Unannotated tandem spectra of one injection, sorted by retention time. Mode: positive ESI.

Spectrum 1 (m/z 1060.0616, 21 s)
922.0063 | 999 / 923.0075 | 348 / 139.0511 | 342 / 835.1294 | 172 / 966.2561 | 172 / 972.1978 | 172 / 911.9348 | 164 / 750.7076 | 161 / 978.6184 | 159 / 798.2775 | 148 / 84.1212 | 145 / 480.0820 | 145 / 802.1337 | 145 / 986.5097 | 140 / 939.2527 | 137 / 914.1718 | 134 / 948.9080 | 134 / 956.1065 | 134 / 678.7548 | 131 / 790.0081 | 131 / 896.2986 | 131 / 957.2761 | 131 / 948.3380 | 129 / 175.1156 | 126 / 814.8431 | 126 / 215.9744 | 123 / 449.8789 | 123 / 945.5087 | 120

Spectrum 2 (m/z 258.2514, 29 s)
103.0147 | 999 / 221.1793 | 981 / 231.0361 | 946 / 171.0314 | 928 / 122.9628 | 874 / 181.0056 | 874 / 199.0072 | 856 / 179.1202 | 839 / 193.0584 | 839 / 243.1609 | 839 / 258.2544 | 839 / 157.0846 | 821 / 223.0419 | 821 / 244.1146 | 821 / 93.8632 | 785 / 130.0507 | 785 / 226.1114 | 785 / 256.2071 | 785 / 145.0273 | 767 / 185.0793 | 767 / 223.0918 | 749 / 197.0357 | 731 / 97.0656 | 660 / 239.1531 | 660 / 175.0156 | 624 / 219.0458 | 624 / 152.1051 | 589 / 243.1330 | 571

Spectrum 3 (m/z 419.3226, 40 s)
352.2626 | 999 / 360.2900 | 733 / 274.9168 | 699 / 358.2794 | 633 / 388.2758 | 599 / 311.2455 | 577 / 346.2672 | 566 / 362.2418 | 566 / 355.2871 | 555 / 401.0376 | 544 / 348.9238 | 533 / 207.1346 | 511 / 299.9151 | 500 / 275.1677 | 477 / 332.9875 | 477 / 329.0950 | 422 / 283.1544 | 411 / 294.2485 | 411 / 341.2307 | 400 / 227.0752 | 389 / 328.2147 | 377 / 223.0299 | 366 / 377.9031 | 366 / 294.1837 | 333 / 193.0527 | 266 / 275.2337 | 255 / 304.2839 | 255 / 224.1756 | 233

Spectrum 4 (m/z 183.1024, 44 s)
183.1002 | 999 / 97.9696 | 592 / 164.0431 | 580 / 141.9607 | 524 / 144.0965 | 391 / 137.0141 | 234 / 160.0380 | 234 / 165.0860 | 234 / 125.0615 | 223 / 163.9947 | 218 / 142.0967 | 212 / 146.9968 | 212 / 114.1088 | 206 / 167.0698 | 206 / 140.9674 | 195 / 181.0457 | 179 / 111.9507 | 173 / 163.0163 | 173 / 135.0123 | 162 / 169.8932 | 134

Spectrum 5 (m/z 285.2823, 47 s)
98.9926 | 999 / 123.1151 | 892 / 247.2369 | 874 / 224.0386 | 749 / 268.2527 | 731 / 283.2951 | 713 / 240.0581 | 696 / 223.0923 | 660 / 243.2399 | 624 / 266.1512 | 624 / 111.0093 | 588 / 239.1494 | 553 / 197.0049 | 535 / 243.0181 | 535 / 226.0269 | 481 / 283.1612 | 481 / 193.0168 | 446 / 282.9871 | 392

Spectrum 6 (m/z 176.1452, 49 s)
158.0038 | 999 / 158.1193 | 336 / 150.1088 | 306 / 133.0526 | 301 / 138.1205 | 296 / 116.9792 | 270 / 130.0897 | 265 / 105.9909 | 250 / 131.0015 | 240 / 114.0875 | 219 / 115.0354 | 214 / 130.0647 | 214 / 167.0389 | 214 / 101.0386 | 209 / 129.0951 | 204 / 159.0074 | 204 / 141.0968 | 199 / 139.9979 | 173 / 131.9805 | 112 / 107.0446 | 82 / 136.0119 | 82 / 159.8140 | 76 / 162.1420 | 31

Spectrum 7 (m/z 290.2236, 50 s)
160.1369 | 999 / 157.0809 | 271 / 144.1179 | 198 / 233.0336 | 187 / 121.0634 | 183 / 159.0726 | 183 / 133.9655 | 172 / 229.0799 | 172 / 273.2162 | 161 / 253.2023 | 146 / 248.9734 | 135 / 142.8901 | 128 / 116.1116 | 121 / 228.0118 | 121 / 212.9433 | 113 / 230.0719 | 106 / 275.1676 | 106 / 237.8738 | 84 / 160.1991 | 70 / 275.2502 | 33

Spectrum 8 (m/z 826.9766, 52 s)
337.8961 | 999 / 826.9718 | 829 / 693.9344 | 816 / 469.9226 | 780 / 266.8820 | 768 / 733.4460 | 719 / 429.9197 | 658 / 261.9052 | 634 / 287.8655 | 609 / 338.9038 | 609 / 336.8926 | 585 / 619.5213 | 585 / 617.7245 | 573 / 454.9837 | 536 / 523.9662 | 536 / 245.8971 | 524 / 724.9818 | 524 / 730.0276 | 524 / 266.9146 | 512 / 335.8953 | 512 / 357.9054 | 512 / 193.0416 | 500 / 263.9091 | 500 / 455.9606 | 487 / 272.9405 | 475 / 394.7732 | 475 / 559.9269 | 475 / 759.0896 | 475

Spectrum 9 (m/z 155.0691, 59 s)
112.0265 | 999 / 125.0147 | 914 / 137.0194 | 863 / 106.9972 | 779 / 111.0091 | 745 / 137.0629 | 694 / 119.0855 | 660 / 135.0526 | 660 / 136.0234 | 593 / 149.0111 | 593 / 93.0435 | 525 / 123.0907 | 356

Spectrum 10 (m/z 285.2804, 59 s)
283.1544 | 999 / 283.1845 | 600 / 247.2431 | 562 / 265.1779 | 523 / 156.0773 | 466 / 219.2094 | 457 / 249.7874 | 457 / 225.1211 | 428 / 239.0293 | 371 / 250.9620 | 371 / 265.1391 | 371 / 192.9421 | 343 / 193.9996 | 333 / 129.0001 | 324 / 267.0056 | 314 / 283.2783 | 314 / 166.9746 | 285 / 266.1056 | 276 / 265.2460 | 181 / 227.1202 | 114 / 274.2589 | 48

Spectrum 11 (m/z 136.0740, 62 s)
134.1188 | 999 / 130.9674 | 565 / 91.0540 | 356 / 136.0745 | 261 / 100.9566 | 174

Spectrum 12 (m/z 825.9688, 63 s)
825.9612 | 999 / 686.4705 | 131 / 755.3054 | 101 / 531.0188 | 90 / 469.9280 | 81 / 763.8288 | 77 / 545.0983 | 76 / 144.0462 | 74 / 540.7579 | 74 / 693.9126 | 74 / 781.6143 | 70 / 788.0314 | 66 / 693.9733 | 63 / 808.0341 | 63 / 367.1519 | 61 / 657.8824 | 61 / 633.9996 | 59 / 695.9565 | 57 / 513.1216 | 55 / 675.3315 | 55 / 753.3759 | 55 / 321.7675 | 53 / 806.5639 | 46 / 822.0212 | 41 / 306.0081 | 37 / 662.8994 | 33 / 730.5922 | 33 / 353.2643 | 29

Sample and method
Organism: Homo sapiens
Instrument: maXis
Preparation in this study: Moist swabs (50% ethanol), extracted in ethanol-water (1:1); reverse-phase C18 LC, ESI positive, Bruker maXis Impact MS/MS.
Clinical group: healthy
Extract: ethanol-water (1:1)
Material: skin swab
Method: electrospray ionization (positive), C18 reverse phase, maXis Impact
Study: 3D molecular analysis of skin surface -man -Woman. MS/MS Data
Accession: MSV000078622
